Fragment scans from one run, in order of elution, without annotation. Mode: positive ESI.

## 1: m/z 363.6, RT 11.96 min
major [over 25%]: 229.4, 363.6, 363.6. minor [up to 25%]: 69.1, 81.2, 109.2, 125.2, 133.2, 173.5, 228.4.

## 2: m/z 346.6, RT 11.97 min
major [over 25%]: 95.2, 201.4, 219.4, 251.4, 297.5. minor [up to 25%]: 81.2, 121.2, 135.3, 265.4, 283.5.

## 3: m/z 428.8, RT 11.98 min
major [over 25%]: 185.3, 270.5, 428.8. minor [up to 25%]: 88.2, 95.2, 102.2, 173.5, 186.3, 271.6, 288.6.

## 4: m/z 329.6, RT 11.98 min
major [over 25%]: 81.2, 95.2, 109.2, 121.2, 135.3, 201.4, 219.4, 251.4, 253.5, 281.5.

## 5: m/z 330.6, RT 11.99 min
major [over 25%]: 253.5, 281.5. minor [up to 25%]: 81.2, 83.2, 95.2, 109.2, 121.2, 263.5, 271.4, 282.5.

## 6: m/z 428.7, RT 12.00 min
major [over 25%]: 185.3, 270.5, 428.8. minor [up to 25%]: 69.1, 88.2, 95.2, 107.2, 109.2, 237.4, 428.7.

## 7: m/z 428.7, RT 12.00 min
major [over 25%]: 185.3, 270.5, 428.8. minor [up to 25%]: 88.2, 95.2, 107.2, 121.2, 157.3, 237.4, 361.6.

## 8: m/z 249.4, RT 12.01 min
major [over 25%]: 203.4, 221.4, 249.4. minor [up to 25%]: 81.2, 95.2, 109.2, 133.2, 151.3, 213.4, 231.4.

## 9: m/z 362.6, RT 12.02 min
major [over 25%]: 69.1, 83.2, 111.2, 125.2, 129.2, 143.2, 175.3, 189.3, 203.3, 321.5.

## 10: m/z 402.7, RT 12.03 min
major [over 25%]: 293.5, 303.5, 321.5, 335.6. minor [up to 25%]: 95.2, 275.5, 304.5, 307.5, 322.5, 353.6.

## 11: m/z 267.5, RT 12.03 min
major [over 25%]: 249.4. minor [up to 25%]: 67.1, 69.1, 81.2, 95.2, 109.2, 133.2, 221.4, 267.4, 267.5.

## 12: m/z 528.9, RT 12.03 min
major [over 25%]: 89.1, 133.2, 511.9, 512.9, 528.9, 529.0. minor [up to 25%]: 71.2, 85.2, 173.5, 177.3.

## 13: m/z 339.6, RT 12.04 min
major [over 25%]: 97.2, 107.2, 123.2, 125.2, 203.3, 257.4, 263.5, 275.4, 289.5, 307.5.

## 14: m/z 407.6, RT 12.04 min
major [over 25%]: 407.6. minor [up to 25%]: 95.2, 109.2, 123.2, 149.2, 195.3, 331.5, 359.5, 375.6, 407.7.

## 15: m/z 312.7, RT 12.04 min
major [over 25%]: 312.7. minor [up to 25%]: 60.1, 81.2, 95.2, 121.2, 235.4, 245.4, 263.5, 281.5, 295.5.

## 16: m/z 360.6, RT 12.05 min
major [over 25%]: 81.2, 83.2, 95.2, 109.2, 123.2, 169.3, 187.3, 201.3, 265.5, 311.5.

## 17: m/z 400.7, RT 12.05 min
major [over 25%]: 311.6, 333.6, 400.8. minor [up to 25%]: 95.2, 109.2, 121.2, 305.6, 312.6, 334.6, 351.6.

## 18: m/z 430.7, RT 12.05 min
major [over 25%]: 95.2, 109.2, 121.2, 303.5, 311.6, 317.6, 335.6, 349.6, 363.6, 381.6.

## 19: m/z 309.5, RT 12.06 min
major [over 25%]: 221.4, 249.4, 277.5. minor [up to 25%]: 59.1, 69.1, 95.2, 109.2, 151.2, 203.4, 278.5.

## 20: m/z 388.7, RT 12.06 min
major [over 25%]: 81.2, 95.1, 95.2, 109.2, 121.2, 135.3, 174.3, 293.5, 321.5, 339.6.

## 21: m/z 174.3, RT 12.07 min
major [over 25%]: 132.2, 174.3. minor [up to 25%]: 106.2, 117.2, 118.2, 131.2, 144.2, 145.2, 158.3, 159.3.

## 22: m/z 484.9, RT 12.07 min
major [over 25%]: 85.2, 89.1, 133.2, 467.8, 468.8. minor [up to 25%]: 71.2, 173.5, 177.3, 327.5, 484.9.

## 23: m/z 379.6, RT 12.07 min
major [over 25%]: 379.6. minor [up to 25%]: 89.1, 107.2, 109.2, 133.2, 145.2, 361.6, 379.5, 379.6, 379.6.

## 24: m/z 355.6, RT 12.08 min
major [over 25%]: 99.1, 199.3, 255.4. minor [up to 25%]: 83.2, 95.2, 101.2, 109.2, 143.2, 299.5, 355.6.

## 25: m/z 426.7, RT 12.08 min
major [over 25%]: 105.1, 149.2, 163.2, 229.4, 243.4. minor [up to 25%]: 83.2, 121.2, 189.3, 230.4, 377.5.

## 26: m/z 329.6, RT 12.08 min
major [over 25%]: 95.2, 254.5, 264.5, 282.5, 299.5. minor [up to 25%]: 81.2, 109.2, 269.4, 271.4, 285.5.

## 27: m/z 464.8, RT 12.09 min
major [over 25%]: 95.2, 109.2, 144.2, 173.5, 226.4, 415.6, 415.7, 429.7, 447.7, 464.8.

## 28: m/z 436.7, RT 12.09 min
major [over 25%]: 89.1, 109.2, 123.2, 123.2, 171.3, 173.5, 239.4, 371.6, 389.6, 397.6.

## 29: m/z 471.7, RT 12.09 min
major [over 25%]: 81.2, 95.2, 107.2, 109.2, 109.2, 135.3, 155.3, 373.6, 405.7, 455.7.

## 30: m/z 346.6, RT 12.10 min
major [over 25%]: 265.4, 283.5. minor [up to 25%]: 195.4, 237.4, 247.4, 266.4, 269.5, 284.5, 297.5, 298.5.

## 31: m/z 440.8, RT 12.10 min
major [over 25%]: 89.1, 133.2, 283.5, 423.8. minor [up to 25%]: 71.2, 85.2, 177.3, 229.4, 424.8, 440.8.

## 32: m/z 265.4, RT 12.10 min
major [over 25%]: 81.2, 95.2, 97.2, 125.2, 195.4, 265.4. minor [up to 25%]: 67.1, 93.2, 107.2, 237.4.

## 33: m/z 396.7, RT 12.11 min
major [over 25%]: 71.2, 85.2, 89.1, 133.2, 239.4, 379.7. minor [up to 25%]: 130.2, 177.3, 229.4, 380.7.

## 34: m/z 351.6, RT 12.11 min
major [over 25%]: 89.1, 195.3, 335.6, 351.6. minor [up to 25%]: 71.2, 85.2, 133.2, 177.3, 319.5, 351.6.

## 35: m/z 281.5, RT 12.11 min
major [over 25%]: 221.4, 249.4, 281.5. minor [up to 25%]: 81.2, 95.2, 133.2, 135.3, 137.2, 203.4, 263.5.

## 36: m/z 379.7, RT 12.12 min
major [over 25%]: 89.1, 213.4, 379.6. minor [up to 25%]: 71.2, 109.2, 133.2, 169.3, 195.3, 347.6, 379.6.

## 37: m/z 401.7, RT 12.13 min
major [over 25%]: 335.6, 401.7. minor [up to 25%]: 109.2, 119.2, 137.2, 155.2, 201.3, 303.5, 371.6, 401.6.

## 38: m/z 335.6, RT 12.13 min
major [over 25%]: 71.2, 85.2, 89.1, 133.2, 195.3. minor [up to 25%]: 130.2, 151.2, 177.3, 335.6, 335.6.

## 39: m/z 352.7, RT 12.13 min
major [over 25%]: 89.1, 133.2, 195.3, 335.6. minor [up to 25%]: 71.2, 85.2, 151.2, 177.3, 336.6, 352.6.

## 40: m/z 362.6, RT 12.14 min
major [over 25%]: 111.2, 115.2, 129.2, 143.2, 153.3, 161.2, 331.5. minor [up to 25%]: 101.2, 135.3, 185.3.

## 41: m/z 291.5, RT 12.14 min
major [over 25%]: 57.1, 71.2, 85.2, 89.1, 151.2. minor [up to 25%]: 107.2, 130.2, 133.2, 291.5, 291.5.

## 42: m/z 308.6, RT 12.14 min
major [over 25%]: 71.2, 85.2, 89.1, 133.2, 151.2, 291.5. minor [up to 25%]: 107.2, 229.4, 277.5, 292.5.

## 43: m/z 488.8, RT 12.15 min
major [over 25%]: 89.1, 121.2, 133.2, 165.3, 209.3, 277.5, 359.6, 471.8, 472.8, 488.8.

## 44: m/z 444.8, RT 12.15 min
major [over 25%]: 89.1, 121.2, 133.2, 165.3, 315.5, 427.7. minor [up to 25%]: 209.3, 316.5, 428.7, 444.7.

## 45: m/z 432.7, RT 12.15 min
major [over 25%]: 121.2, 153.2, 167.3, 213.3, 351.6, 383.6. minor [up to 25%]: 95.2, 107.2, 109.2, 255.4.

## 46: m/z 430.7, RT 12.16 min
major [over 25%]: 95.2, 109.2, 121.2, 303.5, 345.6, 349.6, 381.6, 399.6. minor [up to 25%]: 81.2, 363.6.

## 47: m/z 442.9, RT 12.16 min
major [over 25%]: 199.4, 270.5, 442.9. minor [up to 25%]: 88.2, 89.1, 145.3, 200.4, 271.6, 288.6, 442.7.

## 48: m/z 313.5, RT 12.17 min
major [over 25%]: 207.3, 249.4, 281.5. minor [up to 25%]: 109.2, 165.3, 165.3, 250.4, 263.5, 281.5, 313.5.

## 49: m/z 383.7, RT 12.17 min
major [over 25%]: 81.2, 89.1, 95.2, 109.2, 121.2, 165.3, 271.4, 333.6, 343.5, 383.6.

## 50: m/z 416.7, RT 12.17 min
major [over 25%]: 289.5, 317.5, 335.6, 349.6. minor [up to 25%]: 307.5, 318.5, 321.6, 336.6, 367.6, 399.6.

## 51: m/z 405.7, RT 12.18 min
major [over 25%]: 405.7. minor [up to 25%]: 95.2, 109.2, 111.2, 127.2, 149.2, 173.5, 229.4, 365.5, 405.6.

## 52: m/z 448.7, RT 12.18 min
major [over 25%]: 95.2, 137.2, 151.2, 165.3, 193.3, 201.3, 215.3, 225.4, 243.4, 257.4.

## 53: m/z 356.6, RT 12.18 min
major [over 25%]: 121.2, 165.3, 227.4. minor [up to 25%]: 89.1, 93.2, 109.2, 133.2, 139.2, 147.2, 228.4.

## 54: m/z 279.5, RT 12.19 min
major [over 25%]: 57.1, 203.4, 207.3, 249.4, 249.4, 263.5. minor [up to 25%]: 109.2, 147.3, 221.4, 231.4.

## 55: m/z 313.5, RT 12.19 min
major [over 25%]: 207.3, 249.4, 263.5, 281.5. minor [up to 25%]: 130.3, 235.4, 250.4, 281.5, 282.5, 299.5.

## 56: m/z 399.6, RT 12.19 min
major [over 25%]: 199.3, 299.5. minor [up to 25%]: 83.2, 99.1, 101.2, 142.3, 143.2, 200.3, 300.5, 399.6.

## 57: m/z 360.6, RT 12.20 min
major [over 25%]: 81.2, 95.2, 109.2, 215.4, 233.4, 261.4, 265.5, 279.5, 311.5. minor [up to 25%]: 153.2.

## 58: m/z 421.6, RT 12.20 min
major [over 25%]: 321.5, 421.7. minor [up to 25%]: 141.2, 147.1, 203.2, 221.3, 322.5, 421.7.

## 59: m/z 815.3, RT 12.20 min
major [over 25%]: 199.3, 299.5, 399.6, 400.7. minor [up to 25%]: 101.2, 143.2, 173.5, 200.3, 300.5, 421.6.

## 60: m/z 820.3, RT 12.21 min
major [over 25%]: 421.7, 422.7. minor [up to 25%]: 147.1, 173.5, 221.3, 321.5, 322.5.

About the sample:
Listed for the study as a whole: Synechococcus, environmental samples
Instrument: Orbitrap ID-X
Study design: Interlaboratory comparison of LC-MS analysis of marine dissolved organic matter and algal extracts. Samples include algal extracts (A), a mixture (M), and dilutions/mixtures thereof, with blanks and QC mixes measured in triplicate in positive mode.
Run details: method: Orbitrap ID-X, positive mode, MS2; extract: PPL solid-phase extraction; material: marine dissolved organic matter
Study: DOM Interlab-LCMS 2021 - lab13
Tags: DOM, Interlab study
Repository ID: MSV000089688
